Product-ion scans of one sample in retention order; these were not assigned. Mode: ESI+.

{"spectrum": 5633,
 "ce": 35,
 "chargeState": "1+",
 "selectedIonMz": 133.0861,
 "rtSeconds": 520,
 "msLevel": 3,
 "msms": {"89.060": 999, "78.370": 403, "89.877": 392, "110.827": 362, "121.493": 358, "105.253": 344, "114.710": 339, "114.055": 326, "80.417": 325, "66.162": 320, "101.324": 320, "70.301": 317, "94.234": 310, "109.549": 310, "89.820": 309, "115.101": 305, "98.990": 299, "80.855": 298}}

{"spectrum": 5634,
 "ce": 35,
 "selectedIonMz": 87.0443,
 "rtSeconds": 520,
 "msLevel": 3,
 "msms": {"68.714": 999, "54.562": 988, "66.351": 921, "60.825": 885}}

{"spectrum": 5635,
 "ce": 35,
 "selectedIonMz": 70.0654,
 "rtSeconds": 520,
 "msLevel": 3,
 "msms": {"70.065": 999}}

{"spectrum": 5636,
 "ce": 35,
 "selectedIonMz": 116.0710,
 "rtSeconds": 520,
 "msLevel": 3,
 "msms": {"109.638": 999, "104.429": 932}}

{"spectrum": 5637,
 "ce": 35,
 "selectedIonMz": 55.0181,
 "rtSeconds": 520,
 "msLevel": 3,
 "msms": {"50.551": 999, "51.856": 944}}

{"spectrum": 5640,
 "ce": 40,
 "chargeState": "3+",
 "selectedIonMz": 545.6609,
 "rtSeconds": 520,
 "msms": {"89.060": 999, "133.086": 350, "87.044": 267, "73.029": 112, "95.049": 54, "177.112": 47, "178.274": 46, "111.044": 42, "137.060": 41, "99.044": 39, "81.034": 36, "113.060": 35, "83.049": 32, "90.063": 24, "73.065": 23, "131.071": 23, "155.071": 20}}

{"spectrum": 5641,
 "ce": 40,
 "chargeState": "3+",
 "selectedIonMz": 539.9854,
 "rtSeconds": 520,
 "msms": {"89.060": 999, "133.086": 367, "87.044": 257, "73.029": 116, "177.112": 60, "95.049": 48, "111.044": 47, "113.060": 38, "137.060": 38, "99.044": 37, "90.063": 29, "81.034": 25, "69.034": 25, "178.279": 24, "83.049": 23, "73.065": 22, "131.071": 21, "155.071": 20}}

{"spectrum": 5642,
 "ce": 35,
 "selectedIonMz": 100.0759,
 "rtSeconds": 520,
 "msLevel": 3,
 "msms": {"100.076": 999, "56.050": 428, "83.636": 96, "81.563": 88, "55.867": 83, "57.387": 73}}

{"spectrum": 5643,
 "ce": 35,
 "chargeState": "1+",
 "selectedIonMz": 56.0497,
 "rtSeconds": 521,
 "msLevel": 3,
 "msms": {"56.050": 999, "53.382": 347, "51.180": 340}}

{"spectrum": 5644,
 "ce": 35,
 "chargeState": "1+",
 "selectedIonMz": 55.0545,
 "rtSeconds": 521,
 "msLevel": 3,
 "msms": {"52.774": 999, "51.254": 939}}

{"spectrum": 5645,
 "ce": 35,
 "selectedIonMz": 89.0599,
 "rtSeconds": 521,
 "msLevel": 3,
 "msms": {"82.396": 999, "81.229": 956, "81.711": 948}}

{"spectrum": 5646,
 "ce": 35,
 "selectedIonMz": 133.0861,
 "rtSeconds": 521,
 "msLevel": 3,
 "msms": {"89.060": 999, "70.479": 407}}

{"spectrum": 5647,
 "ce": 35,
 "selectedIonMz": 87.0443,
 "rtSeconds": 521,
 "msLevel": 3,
 "msms": {"64.597": 999, "74.313": 966}}

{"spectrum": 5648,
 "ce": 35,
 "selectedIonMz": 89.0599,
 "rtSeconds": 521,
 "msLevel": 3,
 "msms": {"79.526": 999, "67.180": 762, "76.968": 739, "76.978": 729, "60.996": 712}}

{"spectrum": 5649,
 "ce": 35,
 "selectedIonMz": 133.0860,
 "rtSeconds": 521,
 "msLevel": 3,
 "msms": {"89.060": 999, "123.411": 833, "124.855": 804}}

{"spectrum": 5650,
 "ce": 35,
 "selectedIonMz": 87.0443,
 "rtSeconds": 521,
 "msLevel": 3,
 "msms": {"64.162": 999, "55.942": 820, "51.893": 802, "56.256": 801, "72.933": 799, "85.115": 758, "52.613": 755, "52.627": 731, "55.373": 718, "77.366": 710, "68.277": 698, "65.010": 696, "67.108": 680, "53.652": 678, "55.169": 662, "63.040": 633, "71.507": 633, "55.886": 630}}

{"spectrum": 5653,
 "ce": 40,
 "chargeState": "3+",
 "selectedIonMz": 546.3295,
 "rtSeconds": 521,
 "msms": {"89.060": 999, "133.086": 348, "87.044": 277, "73.029": 108, "178.283": 89, "90.063": 67, "177.113": 54, "95.049": 52, "134.089": 44, "111.044": 40, "137.060": 36, "99.044": 33, "113.060": 31, "131.070": 28, "73.065": 27, "81.034": 22}}

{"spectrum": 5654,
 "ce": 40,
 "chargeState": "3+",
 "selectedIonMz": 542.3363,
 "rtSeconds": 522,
 "msms": {"89.060": 999, "133.086": 439, "87.044": 250, "178.277": 77, "177.112": 68, "73.029": 65, "137.060": 46, "95.049": 38, "91.047": 29, "672.546": 25, "271.633": 24, "67.500": 23, "113.548": 22, "413.760": 21}}

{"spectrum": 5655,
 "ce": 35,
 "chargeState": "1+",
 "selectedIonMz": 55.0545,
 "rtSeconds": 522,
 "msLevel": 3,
 "msms": {"50.604": 999, "51.103": 717, "52.861": 672}}

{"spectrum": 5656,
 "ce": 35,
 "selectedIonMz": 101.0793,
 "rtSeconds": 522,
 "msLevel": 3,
 "msms": {"77.267": 999, "69.309": 939, "51.307": 868}}

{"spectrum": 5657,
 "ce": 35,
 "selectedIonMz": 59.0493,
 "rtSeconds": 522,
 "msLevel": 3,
 "msms": {"52.049": 999, "57.205": 929}}

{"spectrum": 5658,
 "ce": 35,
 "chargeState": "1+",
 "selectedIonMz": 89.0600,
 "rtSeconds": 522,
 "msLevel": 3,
 "msms": {"68.955": 999, "61.730": 991, "79.399": 923, "75.597": 878, "82.062": 870, "67.217": 857, "60.005": 848, "70.381": 796, "69.779": 752, "70.254": 720}}

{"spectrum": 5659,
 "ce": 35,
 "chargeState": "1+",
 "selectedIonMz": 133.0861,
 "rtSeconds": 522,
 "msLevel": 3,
 "msms": {"89.060": 999, "107.882": 978}}

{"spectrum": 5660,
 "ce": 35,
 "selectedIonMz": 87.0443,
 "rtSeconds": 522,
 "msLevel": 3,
 "msms": {"67.143": 999, "70.072": 850}}

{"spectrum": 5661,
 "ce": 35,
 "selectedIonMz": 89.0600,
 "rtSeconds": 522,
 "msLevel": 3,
 "msms": {"55.455": 999, "59.393": 825, "59.143": 797, "56.203": 764, "59.533": 749, "61.534": 739, "84.120": 694, "55.994": 683, "79.238": 665, "57.002": 657, "67.138": 654, "82.973": 645, "66.915": 644, "57.939": 632, "63.419": 626, "67.437": 615, "56.620": 607}}

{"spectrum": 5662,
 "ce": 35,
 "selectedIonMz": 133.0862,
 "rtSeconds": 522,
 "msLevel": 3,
 "msms": {"54.786": 999, "66.980": 906}}

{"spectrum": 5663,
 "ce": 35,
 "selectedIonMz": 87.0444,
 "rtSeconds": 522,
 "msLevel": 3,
 "msms": {"57.464": 999, "54.198": 921, "59.107": 798}}

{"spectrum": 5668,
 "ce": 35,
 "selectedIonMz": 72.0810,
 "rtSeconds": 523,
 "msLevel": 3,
 "msms": {"72.081": 999, "57.058": 252, "55.055": 224, "70.066": 158, "56.050": 127, "54.309": 69, "62.917": 63}}

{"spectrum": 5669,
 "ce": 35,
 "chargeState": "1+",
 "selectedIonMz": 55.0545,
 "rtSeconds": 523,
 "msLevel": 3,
 "msms": {"50.413": 999}}

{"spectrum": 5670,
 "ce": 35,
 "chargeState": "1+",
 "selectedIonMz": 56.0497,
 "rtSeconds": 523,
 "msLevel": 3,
 "msms": {"56.050": 999, "52.595": 255, "50.054": 238, "52.747": 225}}

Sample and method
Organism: Homo sapiens
MS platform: Thermo Fusion Tribrid Orbitrap
Extract: 80% methanol with 0.1% formic acid
Material: feces
Sample: chromatography: Reversed phase; BEH C18 column (2.1 × 100 mm, 1.7 µm particle size; ); treatment: defined diet
Dataset: Global profiling for human feces
Accession: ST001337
